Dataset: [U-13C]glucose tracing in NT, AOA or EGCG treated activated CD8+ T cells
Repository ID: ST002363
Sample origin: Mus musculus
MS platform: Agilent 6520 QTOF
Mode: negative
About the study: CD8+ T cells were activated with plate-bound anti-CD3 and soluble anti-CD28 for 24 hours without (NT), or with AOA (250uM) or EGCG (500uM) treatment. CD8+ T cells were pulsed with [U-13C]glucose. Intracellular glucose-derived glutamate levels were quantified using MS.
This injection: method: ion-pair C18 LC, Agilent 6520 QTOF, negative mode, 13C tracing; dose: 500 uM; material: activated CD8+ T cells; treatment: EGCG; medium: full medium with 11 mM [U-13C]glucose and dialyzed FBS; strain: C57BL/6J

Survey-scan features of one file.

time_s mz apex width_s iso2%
372 966.001 1.5e4 12 5
372 521.970 7.2e3 3 -
372 793.919 6.9e3 2 -
372 453.988 6.7e3 3 -
372 386.003 6.0e3 3 -
372 453.982 6.1e3 2 -
372 182.043 4.8e3 3 -
374 894.843 1.0e4 3 -
374 1200.788 8.0e3 3 -
375 1132.799 1.1e4 3 9
375 962.831 9.0e3 3 -
375 1268.775 6.7e3 3 -
375 1030.818 6.4e3 3 -
375 928.836 2.4e4 4 6
375 996.824 1.8e4 3 -
375 1064.812 1.4e4 3 8
375 826.855 1.1e4 3 -
375 758.867 8.7e3 3 -
375 793.864 6.3e3 2 -
375 725.877 5.8e3 3 -
375 1336.762 5.2e3 3 10
375 1166.795 4.9e3 3 -
375 1098.806 5.8e3 3 -
375 521.913 7.2e3 4 -
375 657.888 6.5e3 2 -
376 112.986 2.5e5 29 -
376 248.960 1.1e5 19 -
376 316.948 9.7e4 19 -
376 384.935 7.3e4 19 -
376 589.900 7.6e3 3 -
376 180.972 4.0e4 20 -
376 900.355 4.9e3 2 -
376 1143.820 5.4e3 2 15
376 735.894 1.6e4 2 10
376 803.882 1.5e4 2 12
376 871.869 1.2e4 2 11
376 939.857 1.0e4 2 14
376 1007.845 9.1e3 2 11
376 1075.832 6.8e3 2 14
377 531.932 2.3e4 3 8
377 667.906 2.1e4 2 8
377 599.919 2.1e4 3 9
377 463.944 2.3e4 2 7
377 950.876 5.6e3 2 16
377 327.969 2.8e4 2 8
377 395.957 2.7e4 2 7
377 678.928 8.8e3 2 15
377 746.916 7.8e3 2 17
377 814.902 7.3e3 2 13
377 882.890 6.4e3 2 16
377 124.007 1.1e5 2 4
377 191.994 6.4e4 2 6
377 259.982 2.2e4 2 7
377 271.004 1.7e4 1 11
377 406.978 1.1e4 1 -
377 542.953 1.0e4 2 -
377 610.940 9.8e3 2 12
377 474.966 9.7e3 1 13
377 338.991 7.4e3 1 -
378 187.091 3.5e4 2 -
378 301.084 6.9e3 2 -
378 181.071 1.3e4 2 -
379 616.847 6.5e3 2 -
379 684.835 5.1e3 2 -
379 390.901 1.3e4 5 -
379 548.859 6.8e3 3 -
379 526.875 6.3e3 3 -
379 322.914 1.6e4 6 -
379 458.889 9.6e3 4 -
379 690.799 4.9e3 3 -
380 254.926 2.3e4 7 -
380 742.770 4.8e3 5 -
380 532.842 7.4e3 5 -
380 600.828 6.4e3 5 -
380 668.817 4.9e3 3 -
380 464.854 9.1e3 6 -
380 606.796 6.2e3 6 -
381 396.866 8.5e3 6 -
381 92.034 3.5e4 3 -
381 105.037 7.0e3 3 -
381 185.076 1.3e5 3 2
381 299.069 5.5e4 3 2
381 231.081 4.6e4 3 -
381 118.041 1.8e4 4 -
381 149.054 8.5e3 4 -
381 184.072 6.8e3 4 -
381 74.024 6.0e3 4 -
382 123.048 1.6e4 4 -
382 167.065 1.5e4 4 -
382 61.021 7.5e3 4 -
382 274.124 1.1e4 2 -
383 544.774 5.8e3 5 -
383 470.820 8.5e3 6 -
383 232.944 1.6e4 7 -
383 306.898 1.1e4 6 -
383 352.903 1.1e4 7 -
383 448.839 9.8e3 6 -
383 328.880 9.2e3 7 -
383 374.886 5.8e3 6 -
383 732.722 5.8e3 5 -
384 538.808 8.9e3 7 -
384 680.749 6.2e3 7 -
384 658.767 6.8e3 6 -
384 522.792 9.4e3 5 -
384 784.693 6.1e3 4 -
384 710.737 5.1e3 5 -
384 164.957 6.0e4 8 2
384 642.751 1.0e4 4 -
384 284.916 2.7e4 6 -
385 620.769 1.6e4 4 -
385 500.810 1.4e4 5 -
385 426.856 1.0e4 6 -
385 266.905 6.4e3 7 -
385 404.874 8.6e3 5 -
385 882.671 5.9e3 2 -
385 762.710 1.2e4 4 -
385 358.869 1.1e4 6 -
385 478.828 1.8e4 4 -
385 740.728 1.4e4 3 -
385 860.688 7.6e3 2 -
385 549.798 5.0e3 4 -
386 598.787 2.1e4 3 -
386 718.746 1.6e4 3 -
386 609.779 4.7e3 4 -
386 221.053 1.0e5 2 -
386 223.050 3.0e4 2 -
386 838.704 1.1e4 2 -
386 587.797 7.3e3 2 -
386 527.817 7.0e3 3 -
386 647.776 6.4e3 2 -
386 220.049 5.6e3 2 -
386 958.664 5.5e3 2 -
386 767.734 5.2e3 2 -
386 707.755 5.1e3 2 -
386 636.784 8.5e3 3 -
386 516.825 7.0e3 4 -
386 756.744 6.7e3 3 -
386 576.805 4.5e4 3 4
386 456.846 3.8e4 4 -
386 816.722 2.2e4 3 -
386 936.681 1.1e4 3 -
386 1056.641 6.9e3 2 -
386 876.703 5.6e3 3 -
386 318.876 5.1e3 5 -
386 996.661 4.8e3 3 -
387 216.928 7.9e4 5 -
387 292.069 6.0e4 2 -
387 336.887 4.9e4 4 -
387 696.764 3.7e4 3 -
387 294.075 2.5e4 2 -
387 198.917 2.4e4 5 -
387 295.078 1.4e4 2 -
387 685.773 1.2e4 2 -
387 565.815 1.1e4 2 -
387 745.752 1.0e4 2 -
387 805.732 8.8e3 2 -
387 865.711 8.4e3 2 -
387 925.691 8.1e3 2 -
387 985.670 7.5e3 2 -
387 1154.615 6.1e3 2 -
387 1045.650 5.6e3 2 -
387 96.970 3.7e5 3 1
387 194.946 2.5e5 2 -
387 176.936 1.3e5 2 -
387 314.905 7.5e4 2 -
387 78.959 5.1e4 4 -
387 554.822 4.9e4 2 4
387 434.864 4.8e4 2 -
387 674.781 4.1e4 2 -
387 794.740 2.8e4 2 4
387 914.699 2.1e4 2 4
387 614.802 1.8e4 2 -
387 734.761 1.4e4 2 -
387 625.794 1.3e4 2 -
387 1034.658 1.2e4 2 -
387 854.720 1.1e4 2 -
387 974.680 7.5e3 2 23
387 663.790 7.5e3 2 -
387 783.749 7.2e3 2 -
387 843.728 7.1e3 1 -
387 723.770 7.1e3 2 -
387 903.707 6.9e3 2 -
387 603.811 6.6e3 2 -
387 412.882 6.3e3 2 -
387 1094.637 4.8e3 2 -
387 963.688 4.7e3 2 -
387 210.962 1.0e4 2 -
387 111.020 1.0e4 2 -
387 296.894 5.5e3 2 -
387 296.082 4.8e3 2 -
387 283.053 5.3e5 3 2
387 282.049 2.9e4 3 -
388 193.026 6.4e3 2 -
388 191.019 5.2e3 2 -
388 221.053 2.1e5 1 -
388 223.050 6.4e4 1 -
388 379.145 1.1e4 1 -
388 220.049 1.1e4 1 -
388 222.049 4.7e3 2 -
389 299.068 2.4e4 2 -
389 254.926 6.4e3 4 -
390 352.902 4.7e3 4 -
390 306.898 4.7e3 4 -
390 248.962 9.5e3 4 -
391 955.972 8.5e3 7 -
391 154.928 4.8e3 5 -
393 294.075 5.6e3 2 -
393 292.068 1.3e4 3 -
393 191.019 8.7e3 6 -
393 193.026 8.3e3 6 -
393 195.032 5.2e3 3 -
394 214.033 4.7e3 3 -
394 385.963 7.8e3 3 -
394 266.004 2.4e4 3 -
394 268.011 1.1e4 3 -
394 287.987 6.2e3 2 -
394 269.014 4.9e3 3 -
394 244.022 3.3e4 3 -
394 315.081 1.9e4 2 -
394 317.087 1.7e4 2 -
394 130.048 1.6e4 3 -
394 318.090 9.3e3 2 -
394 247.033 7.5e3 3 -
394 270.017 5.0e3 2 -
395 146.046 5.4e5 2 -
395 148.053 2.5e5 2 -
395 150.059 1.0e5 2 -
395 149.056 1.0e5 3 -
395 151.062 4.5e4 2 -
395 246.029 1.5e4 3 -
395 102.056 1.2e4 2 -
395 319.094 1.2e4 2 -
395 320.097 7.2e3 2 -
395 248.036 6.9e3 3 -
395 103.059 5.2e3 3 -
395 128.035 1.7e4 2 -
395 448.016 5.0e3 4 -
395 328.058 1.1e4 3 -
396 330.064 7.2e3 3 -
396 659.130 6.7e3 2 75
396 306.077 5.0e5 2 -
396 308.084 3.3e5 2 -
396 310.089 1.3e5 2 -
396 309.086 1.2e5 2 -
396 311.092 5.2e4 2 -
396 312.094 2.2e4 2 -
396 637.148 1.5e4 2 87
396 313.097 8.8e3 2 -
396 641.160 6.6e3 2 40
396 657.122 4.7e3 2 -
396 635.142 1.0e4 2 -
397 382.075 9.1e3 2 -
397 426.035 2.1e4 3 -
397 428.041 1.4e4 3 -
397 384.080 6.7e3 2 -
397 430.047 6.0e3 3 18
397 545.993 4.9e3 4 -
398 314.905 1.1e4 7 -
398 434.864 4.9e3 7 -
398 216.028 7.4e3 2 -
399 118.051 2.1e4 2 -
399 238.010 9.0e3 2 -
399 336.887 8.5e3 7 -
399 186.038 5.7e3 3 -
399 456.845 4.9e3 7 -
399 221.052 4.7e3 4 -
400 248.966 5.6e3 2 -
400 216.928 1.5e4 6 -
401 164.956 1.4e4 5 -
401 198.917 5.5e3 6 -
402 96.970 8.2e4 7 -
402 78.959 1.5e4 8 -
402 194.946 2.0e4 7 -
402 176.935 1.1e4 7 -
403 191.019 7.1e3 7 -
404 193.026 7.9e3 7 -
404 251.989 1.5e4 5 -
404 253.995 7.7e3 5 -
405 290.060 1.9e4 3 -
405 232.013 6.1e3 4 -
405 132.031 5.0e5 3 -
405 134.037 2.6e5 3 -
405 135.040 1.7e5 3 -
405 133.034 1.2e5 3 -
405 136.043 6.6e4 3 -
405 289.056 2.2e4 4 -
405 287.050 2.1e4 3 -
405 292.066 8.9e3 4 -
405 115.004 7.1e3 3 -
405 293.070 5.2e3 3 -
406 291.063 1.4e4 3 -
406 230.007 1.1e4 4 -
406 288.053 1.1e4 3 -
406 88.040 9.2e3 3 -
406 254.999 5.1e3 5 -
407 172.000 6.7e3 8 -
409 216.928 8.3e3 6 -
409 164.956 7.9e3 4 -
409 78.959 1.1e4 5 -
409 955.971 7.4e3 5 -
410 112.986 1.8e5 7 -
410 96.969 5.8e4 7 -
410 68.996 4.1e4 7 -
412 306.076 2.0e4 2 -
412 189.051 1.7e4 2 -
412 213.049 7.4e3 2 -
412 308.082 1.4e4 2 -
412 191.055 7.7e3 2 -
412 310.088 5.0e3 2 -
412 309.085 4.8e3 2 -
412 203.020 4.7e3 2 -
412 265.020 2.3e4 2 3
412 1033.988 1.5e4 4 5
412 251.063 9.8e3 2 -
412 433.070 7.4e3 2 -
413 243.039 6.8e4 2 10
413 313.113 5.1e4 1 3
413 481.163 6.9e3 1 7
413 174.016 6.5e3 3 -
413 128.039 5.5e3 2 -
413 145.062 6.9e5 2 1
413 127.051 2.4e4 2 -
413 357.049 1.0e4 1 -
413 405.142 1.9e4 1 -
414 237.092 1.2e6 7 5
415 475.191 4.6e5 6 12
415 1158.094 4.8e3 7 16
415 104.035 8.5e3 2 11
417 336.071 1.2e4 9 -
417 410.100 4.8e3 8 -
418 412.114 6.5e3 7 9
418 335.068 1.1e5 9 -
419 337.066 6.9e3 9 -
419 497.173 1.0e5 9 -
419 499.171 1.2e4 9 5
419 305.079 6.7e3 5 -
420 498.175 2.0e4 9 -
421 757.253 1.7e4 5 20
421 131.046 7.1e4 3 1
421 391.127 9.6e3 2 10
421 229.023 6.6e3 2 -
422 357.048 1.3e4 2 -
422 617.126 5.0e3 2 17
422 579.207 7.9e3 2 9
422 388.148 5.7e3 3 -
423 494.194 4.0e4 3 10
423 345.079 1.2e4 3 14
423 370.088 8.7e3 3 -
424 302.101 1.6e5 2 3
424 305.111 7.7e4 2 2
424 242.079 2.6e4 2 4
424 357.079 2.1e4 3 -
424 292.072 1.8e4 3 33
424 245.089 1.2e4 3 -
424 295.080 9.4e3 2 38
424 354.070 4.2e4 3 5
427 301.052 5.6e3 3 -
427 154.027 6.8e3 4 -
428 96.968 3.6e4 39 -
430 164.956 6.6e3 8 -
431 274.104 6.6e3 2 20
432 312.024 5.7e3 3 -
432 292.080 2.8e4 3 7
432 282.036 5.3e3 3 -
433 214.048 1.1e5 3 4
433 217.058 4.5e4 3 -
433 397.114 1.3e4 2 7
433 400.124 5.9e3 2 -
433 228.064 1.8e5 5 2
433 594.196 6.9e3 3 7
434 168.043 6.5e4 5 -
434 218.036 1.7e4 6 -
435 280.035 3.0e4 6 -
435 220.033 5.9e3 6 -
436 955.972 1.0e4 16 31
437 164.956 5.2e3 7 -
441 277.032 1.1e4 4 -
442 225.062 1.6e5 3 2
442 215.032 9.9e4 3 33
442 179.055 1.5e4 3 3
442 320.075 1.4e4 2 4
442 323.077 5.8e3 5 -
442 237.988 1.2e4 5 -
442 237.091 7.2e3 3 -
442 140.012 8.4e4 5 2
442 281.031 1.6e4 4 6
442 207.999 8.2e3 7 -
443 303.013 7.1e3 4 -
443 78.959 9.7e3 11 -
443 259.969 5.9e3 8 -
450 467.141 5.6e3 9 -
451 451.124 5.2e3 6 -
452 389.125 1.2e4 8 -
466 209.081 8.1e3 5 -
466 347.215 1.1e4 3 -
466 383.192 9.1e3 4 38
466 521.327 6.4e3 3 4
466 401.090 4.7e3 5 -
466 173.104 1.5e5 4 1
466 369.198 2.3e4 4 3
